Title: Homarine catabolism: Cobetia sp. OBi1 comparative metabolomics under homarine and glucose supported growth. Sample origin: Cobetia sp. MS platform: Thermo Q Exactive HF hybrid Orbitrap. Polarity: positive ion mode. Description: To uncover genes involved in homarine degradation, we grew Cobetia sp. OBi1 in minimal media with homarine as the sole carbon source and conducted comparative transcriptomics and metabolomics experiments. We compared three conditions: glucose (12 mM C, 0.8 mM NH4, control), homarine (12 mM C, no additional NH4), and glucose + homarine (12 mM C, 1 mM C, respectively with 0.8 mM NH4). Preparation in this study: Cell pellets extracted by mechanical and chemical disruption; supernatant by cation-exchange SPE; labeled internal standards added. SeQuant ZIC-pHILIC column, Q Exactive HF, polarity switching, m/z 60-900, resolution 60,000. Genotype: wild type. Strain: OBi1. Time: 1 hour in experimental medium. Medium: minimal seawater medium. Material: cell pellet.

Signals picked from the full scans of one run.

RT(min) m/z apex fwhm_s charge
11.69 217.047 1.2e4 7 -
11.71 488.202 5.8e4 9 -
11.71 116.035 4.6e4 11 -
11.71 325.062 3.1e4 13 -
11.71 532.165 2.2e4 12 -
11.71 303.067 2.1e4 14 -
11.71 228.028 1.6e4 15 -
11.71 397.083 1.5e4 5 -
11.71 266.143 1.3e4 10 -
11.71 106.066 1.2e4 11 -
11.71 270.148 1.2e4 6 -
11.71 294.952 9.8e3 33 -
11.71 329.280 8.1e3 6 -
11.73 166.139 4.5e4 38 -
11.73 157.061 2.7e4 18 -
11.73 384.026 2.0e4 8 -
11.73 285.048 1.7e4 9 -
11.73 238.067 1.4e4 15 -
11.73 281.098 1.4e4 4 -
11.73 130.098 1.4e4 12 -
11.73 140.143 1.1e4 9 -
11.73 303.080 9.9e3 8 -
11.73 99.092 8.8e3 8 -
11.73 286.249 8.5e3 9 -
11.74 212.022 8.4e4 9 -
11.74 289.052 2.3e4 8 -
11.74 200.103 1.9e4 10 -
11.74 199.082 1.7e4 11 -
11.74 135.042 1.6e4 9 -
11.74 353.119 1.5e4 7 -
11.74 120.089 1.2e4 23 -
11.74 436.105 1.1e4 6 -
11.74 422.090 8.8e3 4 -
11.74 111.075 8.6e3 14 -
11.76 115.087 6.9e4 14 -
11.76 156.027 3.7e4 10 -
11.76 333.028 3.4e4 9 -
11.76 252.073 2.6e4 13 -
11.76 311.034 2.1e4 8 -
11.76 292.150 2.0e4 9 -
11.76 347.044 2.0e4 16 -
11.76 325.050 1.9e4 12 -
11.76 118.073 1.8e4 18 -
11.76 205.119 1.5e4 14 -
11.76 229.199 1.4e4 11 -
11.76 123.081 1.3e4 23 -
11.76 77.039 7.6e3 23 -
11.78 234.077 8.4e4 37 -
11.78 177.100 5.6e4 12 -
11.78 114.055 5.0e4 12 -
11.78 193.002 3.5e4 41 -
11.78 193.983 3.5e4 10 -
11.78 254.080 3.2e4 9 -
11.78 157.080 3.0e4 23 -
11.78 199.991 2.5e4 15 -
11.78 160.074 2.4e4 12 -
11.78 181.015 2.4e4 34 -
11.78 351.199 2.3e4 9 -
11.78 172.153 2.1e4 24 -
11.78 311.046 1.7e4 8 -
11.78 158.093 1.6e4 9 -
11.78 272.018 1.6e4 14 -
11.78 230.991 1.6e4 11 -
11.78 171.084 1.5e4 79 -
11.78 197.041 1.5e4 14 -
11.78 219.048 1.4e4 25 -
11.78 375.087 1.4e4 7 -
11.78 234.156 1.4e4 14 -
11.78 280.096 1.4e4 17 -
11.78 112.072 1.3e4 26 -
11.78 183.010 1.2e4 12 -
11.78 219.023 1.1e4 10 -
11.78 161.096 1.1e4 83 -
11.78 353.105 1.1e4 7 -
11.78 181.058 8.0e3 7 -
11.79 220.067 5.7e4 12 -
11.79 149.112 5.6e4 51 -
11.79 207.018 3.8e4 52 -
11.79 133.097 3.5e4 12 -
11.79 373.181 1.4e4 10 -
11.79 208.935 1.3e4 28 -
11.79 140.057 1.2e4 26 -
11.79 158.097 1.2e4 43 -
11.79 95.019 1.1e4 6 -
11.79 141.114 1.1e4 14 -
11.79 192.087 9.8e3 14 -
11.79 236.041 8.6e3 5 -
11.81 138.055 4.8e4 19 -
11.81 164.971 1.4e4 46 -
11.81 242.035 1.1e4 7 -
11.81 205.090 1.0e4 10 -
11.81 65.020 8.0e3 8 -
11.82 141.983 1.2e4 33 -
11.84 302.064 9.5e3 6 -
11.86 186.076 4.5e4 11 -
11.86 324.046 4.2e4 12 -
11.86 93.045 2.2e4 162 -
11.86 413.042 2.1e4 14 -
11.86 402.023 1.7e4 10 -
11.86 242.223 1.0e4 32 -
